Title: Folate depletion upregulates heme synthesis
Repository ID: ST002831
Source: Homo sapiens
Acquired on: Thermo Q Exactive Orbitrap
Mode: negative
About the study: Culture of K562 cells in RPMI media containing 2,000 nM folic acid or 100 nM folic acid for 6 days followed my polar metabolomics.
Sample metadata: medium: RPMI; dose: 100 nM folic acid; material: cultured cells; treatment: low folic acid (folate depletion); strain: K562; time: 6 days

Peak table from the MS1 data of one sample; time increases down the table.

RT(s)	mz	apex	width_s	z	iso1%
407	224.020	8.4e4	13	-	-
409	171.041	3.1e5	22	-	-
409	343.078	1.6e5	16	-	-
409	260.077	1.4e5	10	-	-
409	141.007	1.4e5	11	-	-
409	88.004	1.3e5	32	-	-
409	364.089	1.3e5	15	1	6
409	155.046	1.1e5	11	-	-
409	283.009	9.8e4	7	-	-
409	154.015	8.6e4	41	-	-
409	112.004	7.8e4	17	-	-
409	291.053	7.8e4	11	1	9
409	257.030	7.5e4	41	-	-
411	271.026	4.7e5	11	1	11
412	315.036	5.3e5	21	1	13
412	147.030	2.0e5	24	-	-
412	120.012	1.6e5	15	-	-
412	75.011	1.5e5	9	-	-
412	101.005	1.4e5	13	-	-
412	255.062	1.3e5	14	-	-
412	271.057	8.5e4	21	-	-
412	333.094	8.5e4	12	-	-
412	157.025	8.5e4	13	-	-
412	204.051	8.1e4	13	-	-
412	88.040	7.9e4	11	-	-
412	329.099	7.7e4	20	-	-
412	212.056	7.6e4	20	-	-
413	245.011	1.1e5	9	-	-
413	307.047	8.1e4	9	-	-
414	385.041	5.2e5	4	1	21
414	72.993	2.6e5	13	-	-
414	170.046	1.3e5	20	-	-
414	161.045	1.0e5	13	-	-
416	287.041	6.7e5	14	1	13
416	263.041	6.6e5	30	1	11
416	184.036	5.6e5	13	1	6
416	162.041	3.6e5	13	-	-
416	417.067	3.2e5	19	1	15
416	153.019	2.4e5	13	-	-
416	320.062	2.3e5	53	-	-
416	206.018	1.8e5	11	-	-
416	234.025	1.7e5	10	-	-
416	213.051	1.7e5	24	-	-
416	242.030	1.6e5	16	-	-
416	179.010	1.0e5	13	-	-
416	288.036	8.7e4	18	-	-
416	394.051	8.1e4	10	-	-
416	209.020	7.6e4	13	-	-
416	270.062	7.4e4	20	-	-
416	174.041	7.3e4	35	-	-
417	329.051	8.4e4	15	-	-
418	96.009	2.4e5	30	-	-
418	168.030	2.4e5	22	-	-
418	373.089	2.1e5	14	1	17
418	218.048	1.6e5	9	-	-
418	241.046	1.3e5	15	-	-
418	223.046	1.2e5	17	-	-
418	256.959	9.8e4	13	-	-
418	285.025	9.0e4	22	-	-
418	240.062	8.0e4	12	-	-
420	382.042	4.9e5	22	1	20
420	166.054	4.3e5	91	-	-
420	134.046	3.9e5	13	-	-
420	122.085	3.2e5	13	-	-
420	270.073	2.8e5	16	1	10
420	362.073	2.6e5	35	1	18
420	172.958	1.7e5	30	-	-
420	95.980	1.5e5	50	-	-
420	329.062	1.2e5	20	1	26
420	74.025	9.2e4	15	-	-
420	400.088	9.0e4	21	-	-
420	205.160	8.7e4	41	-	-
420	154.947	8.2e4	28	-	-
420	302.023	7.9e4	17	1	9
420	275.021	7.5e4	11	-	-
420	232.924	7.2e4	7	-	-
422	334.058	9.0e4	11	-	-
423	313.020	2.3e5	16	-	-
423	221.067	1.8e5	15	-	-
423	96.977	1.2e5	80	-	-
423	241.035	1.1e5	33	-	-
423	179.994	1.1e5	22	-	-
423	413.036	1.1e5	16	1	21
423	190.517	1.0e5	20	-	-
423	255.051	1.0e5	27	-	-
423	309.046	7.5e4	18	-	-
423	187.097	7.5e4	15	-	-
424	313.056	1.4e5	17	1	16
425	294.993	2.6e5	19	-	-
425	85.029	1.7e5	33	-	-
425	212.068	1.4e5	17	-	-
425	274.065	9.8e4	16	-	-
425	268.057	7.6e4	14	-	-
427	301.020	6.3e5	19	-	-
427	218.030	3.0e5	17	-	-
427	374.073	1.4e5	18	1	23
427	186.004	8.7e4	39	-	-
427	372.971	8.1e4	14	-	-
427	124.040	7.7e4	28	-	-
429	254.030	3.6e5	16	1	11
429	140.035	1.1e5	35	-	-
429	261.061	8.1e4	19	-	-
431	177.040	3.7e5	17	-	-
431	210.041	2.9e5	15	-	-
431	366.068	1.4e5	15	-	-
431	348.057	1.2e5	17	-	-
431	391.571	1.2e5	17	2	35
431	265.056	1.1e5	18	-	-
431	375.094	7.9e4	26	-	-
431	122.967	7.7e4	37	-	-
431	227.056	7.5e4	13	-	-
432	429.067	3.9e5	30	1	21
433	99.020	5.7e5	13	-	-
433	239.020	4.1e5	12	1	8
433	131.046	1.5e5	13	-	-
433	220.046	1.3e5	13	-	-
433	316.067	9.8e4	31	-	-
433	164.992	9.8e4	13	-	-
433	175.036	8.1e4	17	-	-
433	238.035	8.0e4	12	-	-
433	242.067	7.6e4	34	-	-
433	103.999	7.3e4	37	-	-
435	275.088	1.7e5	13	-	-
435	230.030	7.8e4	14	-	-
436	172.025	4.7e5	26	-	-
436	293.051	3.7e5	14	1	13
436	215.067	3.5e5	24	1	12
436	261.025	3.4e5	12	1	8
436	784.154	2.2e5	20	1	40
436	182.046	1.7e5	15	-	-
436	307.067	1.6e5	17	-	-
436	364.081	1.4e5	14	1	15
436	251.020	1.3e5	12	-	-
436	284.041	9.8e4	18	-	-
436	201.052	9.7e4	17	-	-
436	188.020	8.9e4	15	-	-
436	114.060	8.1e4	9	-	-
436	171.030	7.4e4	28	-	-
437	385.041	3.1e5	4	-	-
437	297.073	1.8e5	13	-	-
437	229.035	1.2e5	13	-	-
437	268.046	1.0e5	23	-	-
437	370.042	7.6e4	12	-	-
438	237.015	4.5e5	11	1	12
438	323.062	3.9e5	17	1	13
438	246.062	1.7e5	14	-	-
438	388.089	1.4e5	12	-	-
438	120.070	1.4e5	13	-	-
438	197.009	1.1e5	26	-	-
438	391.099	7.5e4	28	-	-
439	457.110	1.1e5	14	1	10
439	326.052	9.8e4	15	1	11
440	217.035	5.8e5	13	-	-
440	189.021	4.4e5	13	-	-
440	249.042	3.9e5	4	1	8
440	111.020	3.7e5	11	-	-
440	352.088	2.9e5	42	-	-
440	169.025	2.8e5	19	-	-
440	305.015	1.9e5	10	1	13
440	176.020	1.8e5	11	-	-
440	248.058	1.4e5	4	-	-
440	337.037	1.1e5	6	-	-
440	133.014	1.1e5	13	-	-
440	227.020	9.8e4	13	-	-
440	249.025	9.7e4	11	-	-
440	158.009	8.3e4	9	-	-
440	239.140	7.3e4	41	-	-
440	221.047	7.2e4	4	-	-
441	346.042	2.0e5	15	-	-
441	359.090	1.0e5	8	1	29
442	304.981	2.7e5	6	1	15
442	207.996	2.4e5	11	-	-
442	125.035	1.7e5	22	-	-
442	265.073	1.6e5	7	-	-
442	185.057	1.3e5	13	-	-
442	286.970	1.3e5	9	-	-
442	303.984	7.8e4	6	-	-
444	76.970	3.3e5	98	-	-
444	202.048	1.7e5	17	-	-
444	233.154	1.0e5	14	-	-
444	193.014	9.9e4	19	-	-
444	420.145	7.2e4	12	-	-
446	153.019	6.9e5	17	-	-
446	105.013	4.9e5	13	-	-
446	254.006	2.7e5	16	-	-
446	105.006	2.6e5	11	-	-
446	151.061	1.6e5	15	-	-
446	237.004	1.4e5	18	-	-
446	183.041	1.3e5	15	-	-
446	219.049	1.3e5	22	-	-
446	283.046	8.7e4	8	-	-
446	235.004	8.4e4	4	-	-
449	105.047	6.2e5	11	-	-
449	104.990	5.6e5	13	-	-
449	219.020	5.3e5	19	-	-
449	219.043	5.1e5	13	-	-
449	105.025	3.9e5	13	-	-
449	127.001	3.9e5	15	-	-
449	105.010	2.7e5	9	-	-
449	145.012	2.6e5	11	-	-
